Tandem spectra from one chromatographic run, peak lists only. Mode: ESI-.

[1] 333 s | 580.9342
(392.9359,100)
(328.9823,58)
(416.8933,29)
(141.0177,22)
(474.9339,21)
(310.9307,18)
(352.9399,16)
(334.8966,12)
(246.9875,9)
(410.9920,9)
(398.8974,7)
(376.9041,5)
(480.8785,5)
(498.9088,5)

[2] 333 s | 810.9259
(410.9863,100)
(728.8726,87)
(328.9848,73)
(646.8795,62)
(141.0177,26)
(564.8804,26)
(482.8806,17)
(726.7609,17)
(59.0200,9)
(142.0124,9)
(246.9897,9)
(400.8195,9)
(492.9721,9)
(584.9316,9)

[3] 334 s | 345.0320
(141.0177,100)
(59.0125,89)
(99.0075,10)

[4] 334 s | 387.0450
(141.0160,100)
(59.0135,42)

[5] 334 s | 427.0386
(141.0143,100)
(59.0135,20)
(400.8560,5)
(99.0047,2)
(181.0066,2)

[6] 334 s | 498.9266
(310.9331,100)
(334.8966,40)
(392.9331,29)
(398.8833,17)
(141.0127,17)
(228.9244,15)
(270.9436,8)
(294.8995,7)
(59.0114,5)
(218.0097,5)
(352.9504,5)
(99.0061,3)
(309.9749,3)
(354.9625,3)

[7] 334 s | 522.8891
(334.8889,100)
(400.8701,62)
(416.8875,35)
(440.8600,23)
(141.0143,19)
(310.9282,19)
(398.9002,19)
(294.9019,9)
(328.9925,9)
(378.9258,9)
(504.8432,9)
(99.0089,5)
(218.0056,5)
(246.9831,5)

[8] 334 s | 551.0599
(141.0160,100)
(223.0180,25)
(305.0242,15)
(59.0125,3)
(387.0110,2)

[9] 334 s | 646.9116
(482.8682,100)
(400.8673,55)
(141.0160,44)
(564.8837,30)
(223.0243,11)
(59.0135,6)
(218.0097,6)
(305.0266,6)
(416.8990,6)
(506.8629,6)
(142.0157,3)
(142.9971,3)
(265.1160,3)
(328.9568,3)

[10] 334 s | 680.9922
(434.9403,100)
(516.9482,79)
(598.9529,35)
(352.9373,17)
(141.0143,14)
(270.9413,6)
(482.8682,6)
(564.8604,6)
(328.9670,3)
(376.9178,3)
(400.8589,3)
(410.9721,3)
(455.0890,3)
(474.9278,3)

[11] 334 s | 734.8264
(652.7975,100)
(141.0143,40)
(612.8029,40)
(144.9785,20)
(368.9663,20)
(410.9749,20)
(444.9502,20)
(526.9426,20)
(532.9631,20)
(570.9352,20)
(628.8182,20)
(716.8013,20)
(100.9889,17)
(141.9990,17)

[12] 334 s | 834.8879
(141.0193,100)
(752.8357,100)
(670.8481,60)
(588.8364,40)
(604.8589,40)
(834.8766,40)
(630.9308,20)
(696.9731,20)
(734.8261,20)
(772.6953,20)
(59.0135,17)
(100.9847,17)
(118.0443,17)
(144.0223,17)

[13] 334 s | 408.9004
(59.0114,100)
(400.8673,100)
(204.9706,67)
(99.0061,33)
(188.9360,33)
(228.9266,33)
(229.0882,33)
(245.0303,33)
(259.0396,33)
(60.9881,29)
(73.0282,29)
(100.9847,29)
(101.9770,29)
(111.0172,29)

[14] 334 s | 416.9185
(228.9330,100)
(294.9020,68)
(334.8915,40)
(310.9307,36)
(188.9398,28)
(270.9413,10)
(292.9288,10)
(398.8806,8)
(400.8617,8)
(59.0146,5)
(124.0067,5)
(141.0227,3)
(229.1393,3)
(271.9577,3)

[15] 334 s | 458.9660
(294.9044,100)
(376.9096,33)
(318.8983,12)
(59.0157,6)
(188.9379,5)
(398.8862,4)
(228.9287,3)
(312.8988,3)
(334.8915,3)
(99.0033,2)
(141.0210,2)
(332.9270,2)

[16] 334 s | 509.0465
(141.0160,100)
(223.0181,38)
(59.0146,17)
(263.0105,10)
(294.8947,10)
(181.0123,7)
(246.9875,7)
(328.9823,7)
(376.8987,7)
(402.8703,7)
(506.8155,7)
(100.9847,3)
(305.0266,3)
(307.0228,3)

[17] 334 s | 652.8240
(612.8029,100)
(328.9848,40)
(444.9503,40)
(546.8076,40)
(59.0168,20)
(141.0277,20)
(410.9807,20)
(590.8536,20)
(105.0193,17)
(124.0067,17)
(142.0224,17)
(154.0503,17)
(206.0100,17)
(223.0097,17)

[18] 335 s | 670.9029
(588.8297,100)
(506.8376,66)
(440.8600,23)
(141.0160,10)
(100.9833,6)
(144.9768,6)
(400.8842,6)
(142.9921,3)
(175.0237,3)
(380.9748,3)
(383.1035,3)
(410.9892,3)
(422.9725,3)
(445.1637,3)

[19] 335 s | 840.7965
(141.0144,100)
(306.1346,100)
(407.1748,100)
(506.8376,100)
(601.2181,100)
(602.2213,100)
(758.7583,100)
(59.0125,50)
(516.9419,50)
(546.8109,50)
(588.8604,50)
(598.9427,50)
(671.2195,50)
(680.9500,50)

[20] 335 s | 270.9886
(188.9398,100)
(82.9733,35)
(59.9848,4)
(114.9651,4)
(59.0125,3)
(56.9972,2)

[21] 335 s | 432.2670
(61.9887,100)
(124.0067,11)
(188.9379,11)
(228.9308,11)
(400.8701,11)
(59.0136,7)
(196.0208,4)
(205.9697,4)
(270.9344,4)
(294.8875,4)
(308.0086,4)
(334.2514,4)
(344.1067,4)
(352.2274,4)

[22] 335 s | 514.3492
(61.9887,100)
(452.3321,14)

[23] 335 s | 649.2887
(421.1363,100)
(175.0275,58)
(400.8617,30)
(183.0771,22)
(113.0236,19)
(403.1327,15)
(61.9887,12)
(131.0330,12)
(227.1038,12)
(85.0263,8)
(87.0060,8)
(100.0421,8)
(141.0177,8)
(157.0139,8)

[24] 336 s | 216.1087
(79.9572,100)
(87.0533,67)
(154.0993,67)
(42.0014,33)
(72.0099,33)
(82.0250,33)
(96.0226,33)
(128.0231,33)
(68.0135,29)
(70.0321,29)
(80.9164,29)
(83.0745,29)
(88.0447,29)
(97.0388,29)

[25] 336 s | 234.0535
(215.9069,100)
(71.0128,67)
(152.0407,67)
(72.9982,33)
(83.0105,33)
(133.0208,33)
(155.9522,33)
(44.9966,29)
(58.0321,29)
(59.0125,29)
(77.9742,29)
(79.9535,29)
(80.9164,29)
(87.0087,29)

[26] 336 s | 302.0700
(61.9865,100)
(59.0158,19)
(124.0052,14)
(141.0211,10)
(182.0121,10)
(224.1361,10)
(45.9947,5)
(69.0057,4)
(70.0321,4)
(74.0333,4)
(79.9547,4)
(80.9632,4)
(83.0131,4)
(106.9827,4)

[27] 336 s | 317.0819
(79.9572,100)
(124.0052,67)
(225.0122,67)
(59.0158,33)
(89.0232,33)
(190.9523,33)
(192.0589,33)
(257.2245,33)
(274.0570,33)
(283.0018,33)
(44.0020,29)
(71.0116,29)
(78.9639,29)
(80.9594,29)

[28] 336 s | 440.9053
(334.8943,100)
(294.9022,38)
(400.8761,35)
(296.9110,16)
(59.0158,5)
(113.0013,5)
(171.0679,5)
(195.0403,5)
(245.0964,5)
(295.9070,5)
(100.0380,5)
(109.0141,5)
(137.0181,5)
(150.0442,5)

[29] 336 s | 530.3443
(61.9887,100)
(344.0288,67)
(284.0311,33)
(304.0337,33)
(334.8866,33)
(468.3088,33)
(486.2249,33)
(512.1798,33)
(99.0034,29)
(124.0146,29)
(131.0363,29)
(135.0333,29)
(142.0560,29)
(158.0264,29)

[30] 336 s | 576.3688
(124.0084,100)
(286.9731,100)
(328.9749,75)
(59.0136,50)
(122.9745,50)
(329.9901,50)
(410.9924,50)
(246.9811,25)
(327.9918,25)
(367.8849,25)
(368.9882,25)
(408.8925,25)
(411.9987,25)
(516.1406,25)

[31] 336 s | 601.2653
(392.9362,100)
(474.9435,100)
(310.9260,75)
(352.9481,75)
(124.0037,25)
(129.0587,25)
(141.0178,25)
(328.9902,25)
(432.8653,25)
(434.9378,25)
(436.9771,25)
(556.9364,25)
(583.1762,25)
(61.9909,21)

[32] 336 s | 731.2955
(141.0161,100)
(421.1482,100)
(59.0168,67)
(383.0956,67)
(443.1324,67)
(509.0931,67)
(649.2591,67)
(487.1209,33)
(507.1418,33)
(522.8734,33)
(566.9836,33)
(604.8836,33)
(686.8674,33)
(340.9833,29)

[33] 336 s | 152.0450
(79.9585,100)
(80.9707,43)
(106.9842,43)
(120.0191,43)

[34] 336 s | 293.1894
(221.1523,100)
(220.1440,48)
(236.1008,32)
(177.0880,16)
(232.9180,16)
(65.9982,14)
(74.0224,14)
(80.9214,14)
(84.9940,14)
(99.0089,14)
(112.9879,14)
(135.0545,14)
(136.0345,14)
(139.0074,14)

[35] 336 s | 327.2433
(59.0125,100)
(130.0953,100)
(207.0381,100)
(245.1228,100)
(83.0489,50)
(159.1200,50)
(188.9323,50)
(203.0959,50)
(212.1016,50)
(41.9996,43)
(72.9910,43)
(79.9522,43)
(85.0277,43)
(88.0408,43)

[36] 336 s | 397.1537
(228.9289,100)
(89.0232,78)
(188.9380,22)
(113.0237,15)
(127.0407,15)
(59.0125,7)
(83.0463,7)
(85.0328,7)
(99.0020,7)
(145.0564,7)
(202.9457,7)
(270.9438,7)
(309.0974,7)
(45.9928,6)

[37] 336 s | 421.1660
(72.9934,100)
(59.0147,50)
(131.0298,50)
(175.0202,50)
(195.0816,50)
(279.1215,50)
(339.1588,50)
(80.9682,43)
(89.0245,43)
(96.0089,43)
(100.0408,43)
(109.0318,43)
(113.0237,43)
(124.0381,43)

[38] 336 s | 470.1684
(203.0118,100)
(141.0161,40)
(265.0476,40)
(95.9799,20)
(142.0175,20)
(246.9855,20)
(270.1325,20)
(328.0350,20)
(426.1580,20)
(452.2398,20)
(41.9978,17)
(56.9972,17)
(59.0168,17)
(98.9474,17)

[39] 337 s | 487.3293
(141.0111,100)
(61.9876,67)
(240.9734,67)
(59.0158,33)
(101.0229,33)
(116.9263,33)
(261.0430,33)
(265.0430,33)
(323.0022,33)
(343.0078,33)
(59.9848,29)
(95.9772,29)
(96.9752,29)
(129.1098,29)

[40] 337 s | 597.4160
(59.0168,100)
(290.1313,100)
(473.0955,100)
(515.2184,100)
(560.7834,100)
(131.0202,86)
(144.0528,86)
(145.0531,86)
(157.0580,86)
(183.0677,86)
(202.1017,86)
(214.0710,86)
(218.0058,86)
(266.1423,86)

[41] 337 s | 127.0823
(44.9984,100)
(59.0135,100)

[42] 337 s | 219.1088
(41.9987,100)
(59.0125,100)
(74.0235,100)
(61.9875,50)
(100.0435,50)
(124.0051,50)
(65.0063,43)
(79.9584,43)
(83.0168,43)
(87.0073,43)
(88.0380,43)
(93.9680,43)
(97.0387,43)
(109.0404,43)

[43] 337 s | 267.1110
(59.0114,100)
(114.9636,100)
(204.9101,100)
(82.9733,50)
(138.0149,50)
(182.9287,50)
(57.0386,43)
(59.9869,43)
(72.0122,43)
(85.9983,43)
(86.9732,43)
(89.0205,43)
(91.0285,43)
(96.0266,43)

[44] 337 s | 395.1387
(188.9378,100)
(270.9388,40)
(87.0086,27)
(59.0178,13)
(124.0004,13)
(215.0526,13)
(228.9371,13)
(288.8708,13)
(311.1685,13)
(312.8937,13)
(330.9733,13)
(60.0185,12)
(61.9864,12)
(71.0115,12)

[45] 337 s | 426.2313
(141.0176,100)
(192.0392,100)
(237.1338,100)
(400.8643,100)
(61.9853,50)
(145.0647,50)
(188.9301,50)
(204.0500,50)
(382.0313,50)
(409.1734,50)
(78.9201,43)
(84.0494,43)
(109.0419,43)
(112.0367,43)

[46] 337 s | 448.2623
(61.9875,100)
(171.0879,67)
(215.0959,67)
(59.0125,33)
(87.0060,33)
(154.0537,33)
(267.0713,33)
(426.2155,33)
(430.2315,33)
(69.0010,29)
(95.0514,29)
(98.0686,29)
(112.0382,29)
(112.9847,29)

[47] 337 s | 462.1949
(61.9864,100)
(112.0367,50)
(154.0485,50)
(444.0879,50)
(72.9897,43)
(78.9101,43)
(96.9598,43)
(106.9768,43)
(122.9806,43)
(152.9759,43)
(155.0915,43)
(156.0714,43)
(167.0770,43)
(188.9378,43)

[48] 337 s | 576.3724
(124.0035,100)
(99.0074,35)
(246.9874,35)
(328.9720,35)
(368.9607,35)
(122.9744,17)
(286.9680,17)
(330.0025,17)
(118.0503,15)
(122.0318,15)
(125.0432,15)
(126.9994,15)
(141.0193,15)
(145.0444,15)

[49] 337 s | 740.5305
(61.9898,100)
(532.9856,100)
(141.0160,67)
(368.9742,67)
(410.9776,67)
(492.9844,67)
(516.9353,67)
(614.9753,67)
(288.0593,33)
(328.9821,33)
(450.9521,33)
(494.9396,33)
(574.9648,33)
(614.0243,33)

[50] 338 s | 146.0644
(61.9887,100)
(56.9951,50)
(60.9947,50)
(41.9987,25)
(72.0050,25)
(103.0427,25)
(59.0254,21)
(99.0452,21)
(110.0214,21)

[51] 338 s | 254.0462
(79.9571,100)
(218.0179,100)
(80.9706,50)
(122.9682,50)
(124.0098,50)
(136.0048,50)
(190.0095,50)
(211.0977,50)
(56.9972,43)
(58.0277,43)
(71.0115,43)
(72.0432,43)
(78.9563,43)
(81.9524,43)

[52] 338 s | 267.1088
(204.9081,100)
(80.9150,50)
(82.9745,50)
(128.0690,50)
(135.0298,50)
(140.1079,50)
(182.9192,50)
(221.1165,50)
(66.0381,43)
(75.0097,43)
(87.0060,43)
(94.9815,43)
(96.0170,43)
(100.9719,43)

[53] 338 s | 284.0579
(124.0067,100)
(136.0130,84)
(182.0119,51)
(138.0215,34)
(59.0222,17)
(79.9584,17)
(80.9631,17)
(83.0104,17)
(121.9915,17)
(158.0739,17)
(202.0336,17)
(210.0128,17)
(224.0264,17)
(84.0417,14)

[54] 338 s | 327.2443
(83.0526,100)
(85.0288,100)
(130.0935,100)
(59.0146,67)
(120.9615,67)
(245.0367,67)
(91.0432,33)
(113.0236,33)
(127.0342,33)
(179.1020,33)
(195.0754,33)
(196.1368,33)
(207.0460,33)
(223.0935,33)

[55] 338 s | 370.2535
(243.1727,100)
(83.0526,67)
(61.9864,33)
(102.9471,33)
(116.9642,33)
(130.0871,33)
(167.9901,33)
(203.9798,33)
(205.9736,33)
(220.0145,33)
(225.1658,33)
(327.1902,33)
(334.2359,33)
(352.2326,33)

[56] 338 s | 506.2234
(370.2278,100)
(154.0537,50)
(234.0622,50)
(243.1727,50)
(386.1957,50)
(416.2191,50)
(446.2286,50)
(59.0211,25)
(80.9137,25)
(113.0161,25)
(133.0157,25)
(169.0500,25)
(188.0946,25)
(200.0490,25)

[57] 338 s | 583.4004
(131.0458,100)
(141.0160,50)
(395.1423,50)
(565.2977,50)
(59.0125,43)
(114.0163,43)
(115.0073,43)
(127.0422,43)
(130.0471,43)
(133.0222,43)
(145.0512,43)
(152.0024,43)
(155.0250,43)
(194.0444,43)

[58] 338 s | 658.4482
(61.9887,100)
(306.0730,67)
(368.9769,67)
(450.9700,67)
(524.1976,67)
(532.9727,67)
(583.3757,67)
(596.3932,67)
(124.0051,33)
(206.0099,33)
(328.9872,33)
(410.9605,33)
(78.9725,29)
(135.0298,29)

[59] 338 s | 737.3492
(175.0274,100)
(465.1659,100)
(144.0628,40)
(188.0889,40)
(227.1015,40)
(447.1671,40)
(100.0435,20)
(105.0077,20)
(141.0143,20)
(658.4105,20)
(677.2144,20)
(677.5143,20)
(693.3085,20)
(78.9563,17)

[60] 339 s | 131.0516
(74.0296,100)
(87.0545,100)

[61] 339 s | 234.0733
(71.0151,100)
(59.0157,67)
(72.9946,67)
(89.0271,67)
(155.9451,67)
(44.9975,33)
(61.9865,33)
(80.9188,33)
(87.0087,33)
(112.0382,33)
(187.9964,33)
(55.0190,29)
(58.0288,29)
(80.0439,29)

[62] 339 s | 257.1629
(130.0856,100)
(83.0501,39)
(81.0339,16)
(42.0014,10)
(82.0695,10)
(100.0758,10)
(195.1481,10)
(40.0199,5)
(59.0168,5)
(68.0112,5)
(96.9599,5)
(108.0463,5)
(112.0784,5)
(125.0763,5)

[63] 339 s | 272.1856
(186.1627,100)
(230.1551,67)
(83.0284,33)
(131.0571,33)
(156.0820,33)
(188.9379,33)
(41.9996,29)
(44.9994,29)
(58.0406,29)
(59.0157,29)
(59.9837,29)
(81.0364,29)
(87.0087,29)
(100.0070,29)

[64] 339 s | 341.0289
(87.0100,100)
(99.0117,100)
(136.9834,100)
(59.0168,67)
(72.9970,67)
(85.0276,67)
(101.0256,67)
(113.0236,67)
(71.0139,33)
(83.0348,33)
(89.0205,33)
(167.1097,33)
(175.0163,33)
(181.0104,33)

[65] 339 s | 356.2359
(338.2043,100)
(71.0139,67)
(225.1659,67)
(294.2170,67)
(86.0661,33)
(98.9963,33)
(112.0353,33)
(113.0266,33)
(209.0365,33)
(228.9245,33)
(229.1541,33)
(278.1736,33)
(320.2020,33)
(41.9987,29)

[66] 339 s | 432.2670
(61.9887,100)

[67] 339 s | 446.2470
(61.9898,100)
(118.0534,67)
(141.0110,33)
(144.0493,33)
(145.0140,33)
(169.0574,33)
(186.0918,33)
(198.0901,33)
(200.0411,33)
(206.0060,33)
(228.1427,33)
(281.9552,33)
(311.1587,33)
(354.2057,33)

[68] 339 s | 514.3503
(61.9887,100)
(452.3231,6)

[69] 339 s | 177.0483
(76.9685,100)
(59.0125,67)
(41.0038,33)
(43.0184,33)
(73.0306,33)
(87.0087,33)
(94.9802,33)
(44.9994,29)
(75.0073,29)
(90.9695,29)
(98.9515,29)
(105.0366,29)
(109.0375,29)
(118.9652,29)

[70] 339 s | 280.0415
(59.0136,100)
(61.9876,100)
(95.0240,100)
(195.0598,100)
(75.0122,50)
(89.0245,50)
(97.0387,50)
(100.0323,50)
(177.0355,50)
(178.9328,50)
(72.0551,43)
(72.9910,43)
(74.0090,43)
(87.0165,43)

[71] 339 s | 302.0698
(124.0067,100)
(61.9876,87)
(182.0119,19)
(59.0157,7)
(194.0112,7)
(79.9597,3)
(88.0157,3)
(152.0146,3)
(169.0957,3)
(177.1084,3)
(197.0590,3)
(284.0498,3)
(45.9918,3)
(58.0299,3)

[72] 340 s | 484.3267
(466.2882,100)
(101.0242,67)
(353.2119,67)
(356.2477,67)
(59.0136,33)
(83.0501,33)
(99.0061,33)
(124.0130,33)
(243.1772,33)
(262.0860,33)
(440.2760,33)
(482.7941,33)
(88.1132,29)
(111.0290,29)

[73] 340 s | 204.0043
(79.9597,100)
(102.9458,33)
(106.9827,33)
(108.9877,33)
(136.0099,33)
(137.0131,33)
(45.9927,29)
(59.0157,29)
(60.0175,29)
(89.9471,29)
(94.0240,29)
(104.9646,29)
(110.0598,29)
(127.0391,29)

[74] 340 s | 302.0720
(61.9865,100)
(124.0052,25)
(182.0139,10)
(59.0147,5)
(194.0132,5)
(42.9991,2)
(74.0272,2)
(79.9597,2)
(124.1680,2)
(126.0290,2)
(138.0167,2)
(152.0094,2)
(166.0777,2)
(169.0958,2)

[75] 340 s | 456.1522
(188.9940,100)
(456.1480,31)
(61.9887,18)
(251.0302,18)
(95.9771,12)
(109.0434,12)
(207.0057,6)
(396.2608,6)
(79.9534,5)
(82.0326,5)
(85.9984,5)
(99.0453,5)
(100.0407,5)
(101.0299,5)

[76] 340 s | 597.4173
(579.3846,100)
(61.9931,86)
(114.0164,86)
(116.0345,86)
(126.9029,86)
(146.9804,86)
(166.0795,86)
(181.0653,86)
(186.0823,86)
(189.0075,86)
(195.0579,86)
(209.9845,86)
(216.0493,86)
(256.0537,86)

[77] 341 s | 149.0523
(59.0190,100)
(61.9898,86)
(76.9698,86)
(79.9597,86)

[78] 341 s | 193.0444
(59.0179,100)
(73.0282,100)
(113.0237,100)
(57.0375,50)
(65.9993,50)
(174.9030,50)
(61.9843,43)
(69.0407,43)
(71.0151,43)
(75.0098,43)
(79.9572,43)
(84.0212,43)
(85.0315,43)
(95.0145,43)

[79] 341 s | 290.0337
(165.0037,100)
(121.9993,52)
(124.0067,43)
(193.0338,37)
(150.0338,17)
(80.9669,13)
(167.0589,13)
(61.9920,9)
(130.0856,9)
(42.0023,4)
(59.0168,4)
(83.0514,4)
(107.0219,4)
(112.0517,4)

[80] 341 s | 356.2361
(112.0398,100)
(113.0282,67)
(338.1966,67)
(61.9887,33)
(71.0128,33)
(83.0425,33)
(98.0005,33)
(134.0487,33)
(153.0665,33)
(175.0164,33)
(210.1515,33)
(211.1427,33)
(229.1542,33)
(235.0482,33)

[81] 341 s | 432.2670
(61.9887,100)
(356.2134,4)
(370.2443,4)
(45.9947,3)
(59.0157,3)

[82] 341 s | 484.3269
(353.2067,100)
(141.0161,67)
(356.2532,67)
(466.2884,67)
(61.9887,33)
(100.9918,33)
(127.0359,33)
(199.1775,33)
(243.1663,33)
(268.9857,33)
(357.2459,33)
(370.1767,33)
(441.2734,33)
(467.2235,33)

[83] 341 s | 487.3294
(484.2992,100)
(61.9854,17)
(337.0966,17)
(99.0117,9)
(116.9248,9)
(141.0111,9)
(143.0157,9)
(240.9558,9)
(265.0726,9)
(322.9465,9)
(353.1962,9)
(356.2664,9)
(374.0859,9)
(443.2032,9)

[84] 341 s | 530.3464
(61.9887,100)
(410.1237,27)
(512.1891,27)
(200.0472,14)
(238.0850,14)
(468.2143,14)
(470.2843,14)
(487.1610,14)
(487.2851,14)
(500.2880,14)
(99.0453,12)
(107.0539,12)
(128.0453,12)
(141.0127,12)

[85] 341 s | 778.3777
(506.1863,100)
(216.0513,75)
(488.1913,75)
(115.0029,50)
(227.0932,50)
(271.1195,25)
(530.1575,25)
(530.2772,25)
(718.1454,25)
(734.2742,25)
(769.2423,25)
(775.9491,25)
(61.9898,21)
(298.0356,21)

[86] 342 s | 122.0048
(90.0084,100)
(41.9987,86)
(60.0229,86)

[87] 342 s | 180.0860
(72.0074,100)
(90.0017,67)
(94.0294,67)
(59.0146,33)
(65.9981,33)
(79.9572,33)
(137.9836,33)
(56.9993,29)
(60.0229,29)
(72.9922,29)
(73.9945,29)
(76.0111,29)
(86.0335,29)
(88.0499,29)

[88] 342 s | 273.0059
(59.0135,100)
(130.0856,100)
(193.0395,67)
(41.9978,33)
(61.9887,33)
(107.0204,33)
(150.0354,33)
(195.1461,33)
(213.1219,33)
(45.0003,29)
(45.9927,29)
(58.0288,29)
(65.0143,29)
(71.0506,29)

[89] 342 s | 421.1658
(89.0271,100)
(59.0125,67)
(72.9898,33)
(165.0000,33)
(216.0512,33)
(234.0688,33)
(265.1045,33)
(300.9952,33)
(43.0184,29)
(61.9876,29)
(71.0127,29)
(84.9874,29)
(98.9445,29)
(100.0407,29)

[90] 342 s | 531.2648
(78.9176,100)
(61.9887,94)
(241.0779,64)
(124.0051,32)
(153.1046,32)
(280.1341,32)
(113.0251,16)
(119.0311,16)
(169.0683,16)
(197.0826,16)
(199.0684,16)
(223.0831,16)
(268.9925,16)
(324.1268,16)

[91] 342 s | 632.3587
(542.2952,100)
(572.2892,49)
(554.2925,37)
(249.0590,25)
(540.2746,25)
(550.2239,25)
(584.3165,25)
(61.9898,12)
(129.0634,12)
(161.0419,12)
(189.0383,12)
(267.0117,12)
(295.1844,12)
(311.9846,12)

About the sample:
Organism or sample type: Haliotis discus hannai
Instrument: ABI Sciex 5600 TripleTOF
Preparation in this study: Hepatopancreas of three pooled abalones ground in liquid nitrogen, extracted with methanol:acetonitrile:water 2:2:1, dried and reconstituted; HILIC UHPLC (BEH Amide) on TripleTOF 6600, positive and negative mode.
Sample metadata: material: hepatopancreas; method: negative ion mode, HILIC; treatment: 31 °C acute heat for 3 hours; acclimation: 30 °C for 62 days; heat exposure: group H exposure to 31°C for 3hours
Title: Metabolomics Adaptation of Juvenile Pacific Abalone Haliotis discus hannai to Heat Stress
